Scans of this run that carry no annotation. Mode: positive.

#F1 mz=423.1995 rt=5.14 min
#M/Z	Relative intensity
423.199	9999
366.140	1263
249.144	738
355.145	667
177.111	657
225.108	657
121.059	627
233.156	617
186.075	607
216.068	607
247.083	597
339.726	597
381.178	576
145.104	566
322.667	566
421.158	566
121.099	556
241.153	546
281.134	536
287.254	536
377.228	536
140.071	526
197.953	526
301.050	526
309.173	526
405.280	526
105.048	516
347.147	516

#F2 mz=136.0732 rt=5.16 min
#M/Z	Relative intensity
136.075	9999
131.047	2369
108.054	2062
81.068	1570
104.013	1323
115.007	338

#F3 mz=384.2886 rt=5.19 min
#M/Z	Relative intensity
339.233	9999
283.169	9506
284.174	4455
382.204	2524
263.137	2500
155.094	2401
340.234	2302
283.214	1832
323.142	1732
331.252	1708
171.068	1559
343.088	1559
221.088	1485
282.078	1460
251.159	1435
279.147	1435
322.753	1435
173.112	1361
353.237	1361
195.135	1337
292.123	1337
338.209	1337
369.170	1337
197.112	1286
384.283	1286
175.109	1262
263.095	1262
328.118	1262

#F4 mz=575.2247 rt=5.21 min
#M/Z	Relative intensity
337.102	9999
365.137	5707
261.109	3047
366.138	1517
245.137	1019
428.682	850
365.219	815
300.115	793
337.212	793
573.337	781
191.125	770
557.298	770
535.761	759
89.918	748
319.706	736
400.128	725
364.224	713
451.194	713
474.214	713
181.078	702
338.161	691
339.110	679
262.109	668
496.242	668
499.067	668
96.042	657
346.124	657
405.947	657

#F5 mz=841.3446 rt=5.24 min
#M/Z	Relative intensity
841.341	9999
781.326	2440
721.307	1809
782.323	1711
279.170	1528
541.231	1487
481.228	1444
533.660	1234
339.198	1192
661.277	1150
421.195	1108
306.187	1023
171.088	996
816.471	996
228.131	982
377.078	982
561.795	954
676.375	926
365.257	912
167.086	898
220.872	898
345.130	898
180.100	884
275.169	884
489.295	884
601.258	870
95.049	856
253.164	856

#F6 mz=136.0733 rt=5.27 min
#M/Z	Relative intensity
136.074	9999
134.013	3183
115.046	2571
108.079	2179

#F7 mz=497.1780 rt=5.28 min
#M/Z	Relative intensity
497.178	9999
261.108	2729
381.097	2055
233.079	1603
277.068	1294
129.050	1047
234.082	762
177.135	627
375.143	611
441.137	571
314.181	539
444.937	532
435.663	500
367.152	492
439.331	484
199.147	476
487.200	468
481.285	460
132.102	452
291.193	444
338.104	444
348.218	436
411.967	436
265.140	420
357.164	420
131.083	413
172.095	413
234.141	413

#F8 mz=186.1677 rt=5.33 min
#M/Z	Relative intensity
186.167	9999
163.124	2474
128.107	2203
114.092	2169
144.097	2135
166.070	2068
175.090	2068
85.100	1966
143.997	1932
175.045	1728
131.085	1661
99.065	1593
127.092	1593
167.143	1526
180.023	1526
162.016	1492
146.030	1423
170.150	1390
181.011	1356
98.978	1288
141.094	1186
156.136	1186
168.134	1152
142.118	1017
100.075	678
100.966	475

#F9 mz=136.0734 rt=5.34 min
#M/Z	Relative intensity
136.073	9999
93.071	2355
113.961	1920
124.053	1631

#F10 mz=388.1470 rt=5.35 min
#M/Z	Relative intensity
365.134	9999
347.115	8637
239.130	7753
275.150	7548
305.106	6464
341.130	5576
183.144	4897
114.092	4558
293.219	4421
111.085	4284
367.198	4284
186.971	4218
324.201	4150
295.227	4082
331.136	4082
299.247	4013
257.131	3945
367.166	3945
243.164	3877
136.922	3808
269.150	3808
323.232	3808
345.068	3674
371.255	3674
383.139	3674
201.110	3606
212.103	3606
277.184	3606

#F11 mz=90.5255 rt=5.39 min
#M/Z	Relative intensity
88.024	9999
79.019	7997
78.996	4348
79.096	3652
79.040	1565

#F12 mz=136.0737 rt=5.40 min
#M/Z	Relative intensity
136.074	9999
106.038	2776
116.928	2095
97.031	1990
126.942	262

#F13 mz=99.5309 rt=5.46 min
#M/Z	Relative intensity
87.007	9999
79.018	9091
88.024	7270
82.014	6210

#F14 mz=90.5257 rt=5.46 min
#M/Z	Relative intensity
88.023	9999
79.017	9052
87.003	3034
79.001	2837

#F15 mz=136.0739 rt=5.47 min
#M/Z	Relative intensity
136.075	9999
81.069	3296
97.993	2961
100.009	2793
109.108	2346
94.065	2235
120.112	279

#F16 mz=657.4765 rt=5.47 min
#M/Z	Relative intensity
117.092	9999
175.134	4555
233.170	4035
657.479	3640
469.251	3608
365.128	3027
209.113	2873
234.177	2416
451.685	2171
409.327	2080
613.640	1987
123.043	1957
313.135	1957
118.096	1926
347.076	1896
654.832	1896
213.974	1865
522.253	1865
408.001	1835
397.226	1804
163.108	1774
223.076	1774
406.216	1774
415.173	1774
416.235	1774
556.886	1774
173.127	1743
643.450	1743

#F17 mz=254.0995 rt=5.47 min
#M/Z	Relative intensity
172.096	9999
254.098	7616
87.060	4702
193.193	4370
163.074	3974
171.931	3974
86.058	3840
235.170	3708
197.084	3576
239.151	3576
179.005	3444
191.962	3444
213.042	3444
189.138	3376
245.118	3376
173.101	3310
219.218	3310
194.073	3047
195.941	3047
195.091	2915
237.184	2915
211.180	2846
196.125	2649
236.131	2649
249.049	2517
251.084	2450
99.078	2384
105.033	2318

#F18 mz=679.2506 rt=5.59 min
#M/Z	Relative intensity
365.136	9999
337.104	4267
366.136	2192
338.106	612
367.146	451
243.096	246
619.214	222
339.115	210
526.182	207
149.060	200
620.232	195
361.233	188
365.199	188
677.448	176
489.247	166
274.022	164
521.286	164
487.682	162
299.124	152
367.689	150
411.240	150
366.212	147
642.457	145
267.057	142
180.100	140
277.098	140
343.032	140
417.176	140

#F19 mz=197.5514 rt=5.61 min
#M/Z	Relative intensity
105.034	9999
179.003	6625
160.990	2986
195.052	1761
107.038	1701
163.073	1462
179.998	1462
106.035	1343
161.991	1343
181.121	1343
78.109	1284
124.048	955
189.169	627

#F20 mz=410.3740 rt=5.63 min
#M/Z	Relative intensity
410.374	9999
376.322	5776
150.064	2300
348.331	1891
377.326	1687
149.084	1431
149.061	1362
393.336	1346
161.137	1295
233.220	1244
350.339	1141
394.328	1090
408.214	1090
94.067	1073
125.060	1073
330.283	1073
395.217	1056
151.085	1039
177.167	1039
252.234	988
376.360	988
353.118	971
106.036	954
212.984	937
401.976	937
240.225	920
334.095	920
390.185	920

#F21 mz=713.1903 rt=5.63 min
#M/Z	Relative intensity
399.075	9999
417.083	2634
400.083	2243
160.993	2170
371.083	1866
149.059	1360
555.190	1085
392.234	1071
310.145	1042
398.066	1013
236.156	984
419.084	984
418.094	955
711.453	955
554.164	926
105.963	912
133.087	897
555.635	897
554.673	882
400.152	854
412.076	854
399.159	839
554.829	839
178.997	825
394.928	810
558.657	810
414.050	796
440.100	796

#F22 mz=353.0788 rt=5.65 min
#M/Z	Relative intensity
331.195	9999
351.212	5854
351.172	3547
343.187	3225
81.071	3042
313.185	2949
282.105	2673
92.056	2396
239.126	2350
246.159	2350
285.065	2350
335.179	2258
337.356	2258
201.048	2165
253.051	2165
333.184	2165
311.134	2120
247.121	2074
296.175	2074
332.194	2074
351.342	2027
113.097	1981
246.110	1981
281.251	1981
313.027	1981
331.300	1981
351.118	1981
111.061	1936

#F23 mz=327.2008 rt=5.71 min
#M/Z	Relative intensity
199.040	9999
327.206	9457
294.095	9325
278.112	9052
293.206	8783
145.121	8647
183.050	8378
306.208	8378
194.115	8241
197.118	8241
289.209	8110
189.114	7973
325.244	7973
85.103	7704
201.096	7294
203.128	7294
271.174	7294
172.088	7162
221.183	7162
261.161	7026
295.190	7026
308.205	7026
179.141	6757
297.178	6757
306.153	6757
325.200	6757
311.225	6620
222.062	6484

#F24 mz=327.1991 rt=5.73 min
#M/Z	Relative intensity
99.049	9999
316.162	9047
130.088	8691
133.105	8334
183.077	7978
123.116	7738
268.114	7738
121.108	7616
327.203	7499
207.112	7260
209.157	7021
273.187	7021
285.166	6904
114.095	6664
211.072	6308
295.081	6308
105.037	6191
163.195	6191
147.118	6069
99.083	5952
179.037	5952
189.117	5952
250.219	5952
283.178	5952
171.062	5834
172.099	5834
272.839	5834
317.099	5834

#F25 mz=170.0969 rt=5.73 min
#M/Z	Relative intensity
170.097	9999
139.984	2805
141.052	2805
167.035	2805
139.038	2602
121.035	2448
111.045	2245
153.093	2245
157.987	2193
152.955	2041
125.065	1990
146.020	1938
105.033	1786
167.189	510

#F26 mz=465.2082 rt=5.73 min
#M/Z	Relative intensity
419.181	9999
365.144	9535
401.169	8383
442.196	7338
424.189	5605
383.153	5317
236.987	4912
286.160	4450
316.151	4045
442.279	4045
327.173	3816
233.084	3584
95.085	3525
307.069	3410
389.895	3410
402.177	3410
440.161	3410
390.190	3296
437.222	3296
237.034	3237
439.653	3178
93.069	3122
109.103	3122
192.101	3122
416.350	3064
446.189	3064
294.968	3005
357.277	3005

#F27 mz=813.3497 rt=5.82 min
#M/Z	Relative intensity
813.344	9999
753.325	4250
693.307	3698
252.179	2409
694.303	2008
573.254	1966
513.248	1839
309.141	1586
196.125	1522
325.194	1479
148.123	1374
251.179	1352
511.343	1332
287.146	1289
172.132	1268
569.327	1268
155.088	1247
574.264	1247
223.150	1226
311.198	1226
688.874	1205
463.341	1163
131.083	1141
193.102	1120
363.148	1120
465.269	1120
702.308	1120
208.117	1099

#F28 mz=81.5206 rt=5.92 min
#M/Z	Relative intensity
79.017	9999
79.271	1311

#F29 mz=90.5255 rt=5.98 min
#M/Z	Relative intensity
88.022	9999
89.021	4067
79.017	3254
81.519	3061
88.525	2440

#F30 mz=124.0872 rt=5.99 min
#M/Z	Relative intensity
124.086	9999
123.096	1450
123.080	1167
123.049	1055
124.037	1017

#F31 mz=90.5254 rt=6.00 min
#M/Z	Relative intensity
88.024	9999
79.017	2685
79.031	883
79.043	707
78.999	636
88.074	247

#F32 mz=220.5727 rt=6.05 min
#M/Z	Relative intensity
209.064	9999
105.034	5449
179.002	4838
160.991	4516
215.023	2956
197.014	2759
218.080	2060
198.020	1416
200.057	1308
106.035	1147
164.962	1129
150.989	1111
106.947	1003
162.921	1003
132.975	968
215.230	968
107.038	950
195.135	950
210.063	932
200.980	914
106.992	896
182.975	896
212.984	878
217.778	878
165.159	825
102.943	771
151.009	716

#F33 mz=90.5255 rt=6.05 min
#M/Z	Relative intensity
88.023	9999
79.020	9457
90.524	6957
88.214	4565
88.252	1848
88.185	1739
88.609	1413
81.645	543

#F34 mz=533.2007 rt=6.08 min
#M/Z	Relative intensity
362.131	9999
503.139	4050
531.368	3332
363.132	3117
504.142	2759
163.078	2651
365.148	2544
354.677	2438
386.174	2438
243.170	2365
261.114	2330
329.976	2330
237.202	2293
506.146	2293
263.208	2258
362.201	2258
175.116	2221
323.060	2186
282.690	2114
335.161	2114
117.094	2043
105.038	1936
160.994	1936
311.712	1936
401.175	1936
167.065	1899
178.121	1864
337.100	1864

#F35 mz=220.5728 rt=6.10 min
#M/Z	Relative intensity
105.034	9999
209.066	9999
160.990	5268
197.011	5268
179.009	4731
170.094	4248
218.072	3764
161.015	3654
93.069	3332
172.099	3010
200.065	2903
219.033	2903
116.001	2849
77.041	2795
132.977	2741
161.993	2634
133.978	2473
191.014	2473
106.036	2419
163.078	2365
214.930	2258
143.085	2151
214.149	2043
185.049	1936
198.018	1936
215.026	1882
129.103	1774
209.191	1129

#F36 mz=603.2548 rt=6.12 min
#M/Z	Relative intensity
365.136	9999
261.111	4748
366.139	1374
262.112	1186
367.143	546
601.383	527
265.134	483
444.736	452
207.140	414
468.035	414
242.944	402
305.104	383
417.104	376
365.794	370
569.285	370
584.071	370
285.233	364
431.742	364
81.929	358
562.357	358
581.292	358
581.336	358
136.943	351
261.157	351
191.107	345
209.157	345
228.210	345
601.324	345

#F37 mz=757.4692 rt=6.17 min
#M/Z	Relative intensity
757.470	9999
417.079	1792
213.114	1644
443.197	1617
436.081	1577
435.079	1471
277.069	1003
487.157	962
516.256	909
461.375	896
260.137	882
755.346	882
365.138	869
283.178	842
379.108	842
305.169	815
416.085	815
406.189	762
528.854	762
590.750	762
287.146	735
434.225	735
549.209	735
554.309	735
210.995	695
334.179	695
407.661	695
424.216	695

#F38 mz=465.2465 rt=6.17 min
#M/Z	Relative intensity
385.293	9999
386.296	3972
365.139	2169
383.154	1611
362.125	1356
251.128	1228
133.094	1100
427.112	1005
105.036	989
131.083	989
183.066	973
209.096	973
125.088	957
294.886	957
291.190	941
446.188	941
201.023	925
295.167	925
163.076	909
264.917	909
308.298	909
386.917	909
463.306	909
253.163	893
463.162	893
197.118	877
290.224	861
297.024	829

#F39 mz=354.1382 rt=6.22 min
#M/Z	Relative intensity
105.034	9999
163.074	6464
354.139	3318
293.121	1451
164.079	1214
343.101	740
227.134	721
221.074	711
338.349	711
294.122	662
244.080	651
181.036	622
326.162	622
160.990	602
337.191	592
101.025	583
147.082	572
325.093	563
201.073	553
147.883	543
320.247	543
331.306	543
203.054	513
352.214	493
193.030	484
195.135	484
199.040	484
332.306	484

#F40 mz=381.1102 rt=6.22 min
#M/Z	Relative intensity
381.112	9999
362.270	2585
341.214	2180
121.062	2087
105.033	2055
347.187	1900
379.113	1714
370.176	1463
163.078	1433
165.098	1401
272.146	1371
360.150	1277
363.307	1246
309.662	1121
361.249	1121
379.150	1059
196.056	997
160.121	934
331.212	934
168.139	903
315.165	903
337.312	903
315.027	623
167.992	529
250.048	156

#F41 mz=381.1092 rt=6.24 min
#M/Z	Relative intensity
381.108	9999
184.084	1489
302.673	1400
105.038	1311
225.097	1289
361.301	1222
341.179	1155
131.108	1089
147.120	1089
149.097	1044
359.226	1022
271.155	889
313.202	889
301.115	867
157.094	845
363.315	822
225.978	778
323.146	778
340.162	733
311.042	689
309.092	666
365.307	622
379.154	555
341.204	489
340.034	333
175.079	111
295.217	111

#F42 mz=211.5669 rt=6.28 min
#M/Z	Relative intensity
105.033	9999
197.015	4065
149.061	3789
179.001	2802
209.064	2348
160.993	2221
106.036	2121
157.049	1767
180.004	1767
193.124	1742
163.081	1692
167.047	1540
197.084	1490
164.075	1413
203.053	1338
83.089	1212
161.994	1187
141.089	1136
169.104	1136
195.113	1136
126.103	1111
181.032	985
182.236	884

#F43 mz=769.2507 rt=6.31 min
#M/Z	Relative intensity
427.105	9999
428.107	4079
429.109	1567
399.116	1445
446.112	1322
365.139	982
295.085	887
431.093	878
498.269	878
427.183	868
767.356	840
163.077	793
445.120	793
305.069	756
395.691	737
183.133	652
287.173	652
427.305	652
269.183	633
317.187	614
417.118	614
528.269	614
282.042	595
766.528	595
265.111	585
291.210	585
233.144	576
481.224	557

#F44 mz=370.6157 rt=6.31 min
#M/Z	Relative intensity
105.034	9999
163.076	9218
368.141	2761
298.994	2517
119.086	2160
283.257	2160
253.019	1871
354.334	1759
355.329	1604
311.137	1492
310.061	1470
229.004	1426
209.024	1402
301.291	1402
348.678	1337
336.330	1313
353.308	1313
185.027	1291
235.176	1291
238.048	1291
254.250	1291
368.224	1269
97.100	1247
191.019	1247
164.086	1225
233.227	1225
327.669	1225
368.360	1225

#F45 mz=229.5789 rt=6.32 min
#M/Z	Relative intensity
160.988	9999
178.999	6938
218.069	5629
197.009	4819
209.064	4323
105.032	4099
194.109	3559
210.121	2927
212.984	2702
115.078	2522
213.057	2522
215.020	2478
111.116	2433
197.040	2433
211.171	2433
109.100	2342
162.069	2342
119.083	2297
210.075	2207
198.037	2162
169.120	2071
220.028	2071
192.213	1982
149.061	1892
163.072	1847
210.164	1847
150.982	1711
197.162	1666

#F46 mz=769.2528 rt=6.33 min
#M/Z	Relative intensity
427.107	9999
428.114	3652
445.117	2344
366.138	2221
365.137	1993
160.987	1324
163.076	1308
366.184	1248
389.251	1141
429.103	1096
430.111	1066
423.101	1020
179.003	1005
483.333	1005
363.128	974
105.035	928
251.157	913
167.089	898
311.091	882
426.089	882
597.194	882
604.202	867
225.005	853
323.085	853
356.222	853
447.119	853
291.210	837
693.492	837

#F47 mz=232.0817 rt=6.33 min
#M/Z	Relative intensity
209.065	9999
105.034	6928
160.992	3278
179.002	2578
218.071	2359
197.011	1744
215.022	1632
210.064	1368
163.077	1355
221.076	1328
116.999	866
200.061	866
118.008	680
106.037	674
191.054	668
161.997	654
172.096	601
180.010	595
172.122	509
200.116	476
77.041	469
123.116	463
211.062	463
96.965	449
138.178	443
149.022	436
219.068	416
210.150	410

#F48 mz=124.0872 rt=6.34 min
#M/Z	Relative intensity
124.087	9999
123.093	2467
124.039	1866
123.043	400

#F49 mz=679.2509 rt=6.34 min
#M/Z	Relative intensity
365.137	9999
337.104	3779
366.140	3257
337.202	1086
367.145	782
338.111	693
600.477	520
319.195	456
340.341	448
339.346	402
163.081	372
381.106	330
349.715	321
337.164	309
366.194	300
677.281	300
520.588	296
275.238	287
676.779	287
583.426	283
419.279	275
562.258	271
435.248	266
313.199	262
511.267	262
677.469	262
123.085	254
265.215	254

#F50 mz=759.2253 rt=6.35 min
#M/Z	Relative intensity
435.089	9999
417.080	4860
399.111	3767
421.233	2502
163.072	2477
381.098	2263
436.095	1798
759.223	1798
419.074	1665
400.119	1557
365.136	1318
437.087	1185
367.146	1131
418.080	1065
188.131	972
301.043	959
295.115	879
197.018	865
756.308	865
413.401	852
417.153	852
471.206	852
455.730	839
586.154	826
589.818	826
588.360	812
588.204	799
553.205	785

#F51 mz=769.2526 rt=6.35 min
#M/Z	Relative intensity
427.106	9999
428.114	5078
445.115	3340
365.135	1830
429.107	1727
446.113	1659
179.001	1488
305.069	1352
381.102	1340
163.076	1227
160.991	1182
407.291	1023
767.363	966
688.517	920
296.027	886
694.998	864
456.103	829
362.130	704
562.258	704
131.069	693
641.284	693
135.088	682
366.143	682
369.350	670
399.108	670
229.103	659
653.786	659
161.010	637

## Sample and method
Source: Homo sapiens
Instrument: maXis (Bruker Daltonics maXis series)
Study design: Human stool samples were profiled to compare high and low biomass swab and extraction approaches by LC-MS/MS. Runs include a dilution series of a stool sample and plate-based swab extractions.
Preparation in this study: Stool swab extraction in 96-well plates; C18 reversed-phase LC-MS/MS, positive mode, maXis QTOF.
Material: human stool
Data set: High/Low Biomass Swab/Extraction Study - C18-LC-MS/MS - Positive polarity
